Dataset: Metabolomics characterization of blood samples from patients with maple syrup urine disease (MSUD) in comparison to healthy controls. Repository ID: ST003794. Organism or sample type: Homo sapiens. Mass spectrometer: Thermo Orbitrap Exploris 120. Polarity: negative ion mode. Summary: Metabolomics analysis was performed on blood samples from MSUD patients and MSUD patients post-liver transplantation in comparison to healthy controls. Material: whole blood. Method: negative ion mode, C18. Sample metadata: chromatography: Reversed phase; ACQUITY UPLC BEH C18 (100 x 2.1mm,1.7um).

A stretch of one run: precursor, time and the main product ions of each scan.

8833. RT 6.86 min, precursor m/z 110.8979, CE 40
m/z & intensidade \\
68.9946 & 9999 \\
110.8979 & 9477 \\
80.0689 & 2101 \\

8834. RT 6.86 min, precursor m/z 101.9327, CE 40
m/z & intensidade \\
101.9341 & 9999 \\
74.9611 & 597 \\
50.3588 & 539 \\

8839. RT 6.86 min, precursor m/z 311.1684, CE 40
m/z & intensidade \\
311.1689 & 9999 \\
183.0116 & 3757 \\
119.9458 & 3720 \\
61.9871 & 2539 \\
94.9239 & 1518 \\
92.9267 & 1418 \\
121.9430 & 1308 \\
184.0163 & 822 \\
303.1020 & 756 \\
179.9019 & 462 \\
215.0443 & 446 \\
76.0985 & 309 \\

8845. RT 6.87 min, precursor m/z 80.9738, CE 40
m/z & intensidade \\
80.9158 & 9999 \\
80.9382 & 71 \\
80.8942 & 58 \\

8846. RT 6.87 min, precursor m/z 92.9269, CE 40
m/z & intensidade \\
92.9270 & 9999 \\

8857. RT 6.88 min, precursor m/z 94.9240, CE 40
m/z & intensidade \\
94.9240 & 9999 \\
78.9576 & 338 \\
79.9559 & 193 \\

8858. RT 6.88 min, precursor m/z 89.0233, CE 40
m/z & intensidade \\
89.0233 & 9999 \\
71.0129 & 323 \\
80.1372 & 231 \\
50.6739 & 228 \\
58.7292 & 211 \\

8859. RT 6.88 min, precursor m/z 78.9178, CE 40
m/z & intensidade \\
78.9178 & 9999 \\
78.8959 & 56 \\

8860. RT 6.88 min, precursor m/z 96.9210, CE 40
m/z & intensidade \\
96.9211 & 9999 \\
78.9580 & 2026 \\
79.9556 & 628 \\

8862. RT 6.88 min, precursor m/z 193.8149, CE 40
m/z & intensidade \\
160.8413 & 9999 \\
158.8459 & 994 \\
193.8151 & 382 \\

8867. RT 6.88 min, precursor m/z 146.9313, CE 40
m/z & intensidade \\
61.9872 & 9999 \\

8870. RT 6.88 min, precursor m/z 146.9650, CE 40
m/z & intensidade \\
61.9873 & 9999 \\

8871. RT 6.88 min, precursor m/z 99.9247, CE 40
m/z & intensidade \\
99.9247 & 9999 \\
99.9460 & 65 \\
99.9549 & 65 \\

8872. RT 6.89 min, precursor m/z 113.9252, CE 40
m/z & intensidade \\
99.9247 & 9999 \\
113.9252 & 3303 \\
97.9303 & 1055 \\

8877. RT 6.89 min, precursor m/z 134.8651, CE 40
m/z & intensidade \\
99.9247 & 9999 \\
134.8655 & 8319 \\
61.9871 & 3141 \\

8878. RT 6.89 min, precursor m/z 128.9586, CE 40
m/z & intensidade \\
61.9872 & 9999 \\
113.9250 & 3750 \\
98.9383 & 448 \\
75.9461 & 317 \\
112.0819 & 310 \\

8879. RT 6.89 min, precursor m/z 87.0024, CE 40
m/z & intensidade \\
87.0023 & 9999 \\
67.5075 & 188 \\
71.0128 & 185 \\
78.1429 & 145 \\

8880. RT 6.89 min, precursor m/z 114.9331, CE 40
m/z & intensidade \\
99.9247 & 9999 \\
100.9248 & 684 \\
114.9330 & 481 \\

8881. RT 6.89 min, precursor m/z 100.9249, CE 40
m/z & intensidade \\
83.9304 & 9999 \\

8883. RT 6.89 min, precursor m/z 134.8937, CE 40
m/z & intensidade \\
134.8937 & 9999 \\
99.9246 & 426 \\
61.9871 & 120 \\

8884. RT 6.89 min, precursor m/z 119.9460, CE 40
m/z & intensidade \\
61.9872 & 9999 \\
119.9463 & 326 \\

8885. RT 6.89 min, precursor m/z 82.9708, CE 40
m/z & intensidade \\
60.7188 & 9999 \\
80.1227 & 9842 \\

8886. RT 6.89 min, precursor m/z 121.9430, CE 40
m/z & intensidade \\
61.9872 & 9999 \\
121.9435 & 421 \\
63.9916 & 301 \\

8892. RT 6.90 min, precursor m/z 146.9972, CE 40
m/z & intensidade \\
61.9873 & 9999 \\

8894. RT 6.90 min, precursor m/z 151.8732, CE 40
m/z & intensidade \\
94.9238 & 9999 \\
151.8728 & 8896 \\
92.9269 & 5468 \\
120.8955 & 1406 \\
119.8991 & 792 \\
118.8994 & 783 \\
109.0285 & 745 \\
78.9178 & 580 \\

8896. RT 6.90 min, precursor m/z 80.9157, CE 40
m/z & intensidade \\
80.9158 & 9999 \\
80.9388 & 78 \\

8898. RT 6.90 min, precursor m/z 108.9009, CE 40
m/z & intensidade \\
108.9006 & 9999 \\
56.6922 & 1726 \\
55.0918 & 1599 \\

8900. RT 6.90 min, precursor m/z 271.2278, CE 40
m/z & intensidade \\
271.2279 & 9999 \\
225.2218 & 5683 \\
94.9240 & 1985 \\
226.2258 & 804 \\
92.9273 & 774 \\
96.9208 & 451 \\
152.8826 & 404 \\
223.2059 & 300 \\
154.8792 & 264 \\
212.8382 & 231 \\
253.2198 & 188 \\
61.9872 & 187 \\

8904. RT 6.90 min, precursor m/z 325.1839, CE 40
m/z & intensidade \\
325.1845 & 9999 \\
183.0115 & 4148 \\
92.9270 & 1193 \\
184.0178 & 734 \\
119.9454 & 703 \\
61.9873 & 657 \\
121.9434 & 293 \\
216.8680 & 263 \\
303.0926 & 260 \\
94.9235 & 206 \\
183.0491 & 187 \\
198.0303 & 156 \\
197.0280 & 156 \\
80.0735 & 148 \\

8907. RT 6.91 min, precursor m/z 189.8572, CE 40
m/z & intensidade \\
143.8645 & 9999 \\
61.9870 & 2304 \\
145.8624 & 1339 \\
189.8589 & 1050 \\
161.8736 & 913 \\

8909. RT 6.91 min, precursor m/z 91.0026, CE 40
m/z & intensidade \\
52.3768 & 9999 \\

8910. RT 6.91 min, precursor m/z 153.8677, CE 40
m/z & intensidade \\
153.8677 & 9999 \\
94.9239 & 200 \\
96.9210 & 109 \\
118.8992 & 94 \\

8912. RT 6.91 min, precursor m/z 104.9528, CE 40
m/z & intensidade \\
80.1018 & 9999 \\
104.9524 & 9799 \\

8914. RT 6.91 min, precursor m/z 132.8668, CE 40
m/z & intensidade \\
115.9196 & 9999 \\
132.8668 & 3232 \\
100.9327 & 1687 \\
99.9246 & 1593 \\
116.9197 & 1426 \\

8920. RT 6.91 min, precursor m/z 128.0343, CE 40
m/z & intensidade \\
61.9873 & 9999 \\
128.0340 & 3359 \\
93.3437 & 514 \\
86.3570 & 380 \\

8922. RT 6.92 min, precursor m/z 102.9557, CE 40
m/z & intensidade \\
61.9872 & 9999 \\
74.9607 & 8145 \\

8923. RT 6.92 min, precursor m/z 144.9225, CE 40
m/z & intensidade \\
61.9873 & 9999 \\

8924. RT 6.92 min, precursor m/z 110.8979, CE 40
m/z & intensidade \\
110.8981 & 9999 \\
68.9946 & 9434 \\
84.2292 & 2018 \\

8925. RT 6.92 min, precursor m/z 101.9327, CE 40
m/z & intensidade \\
101.9337 & 9999 \\
74.9610 & 608 \\
99.9245 & 550 \\
61.9873 & 521 \\

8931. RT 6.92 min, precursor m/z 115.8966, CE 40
m/z & intensidade \\
99.9247 & 9999 \\
100.9247 & 1067 \\
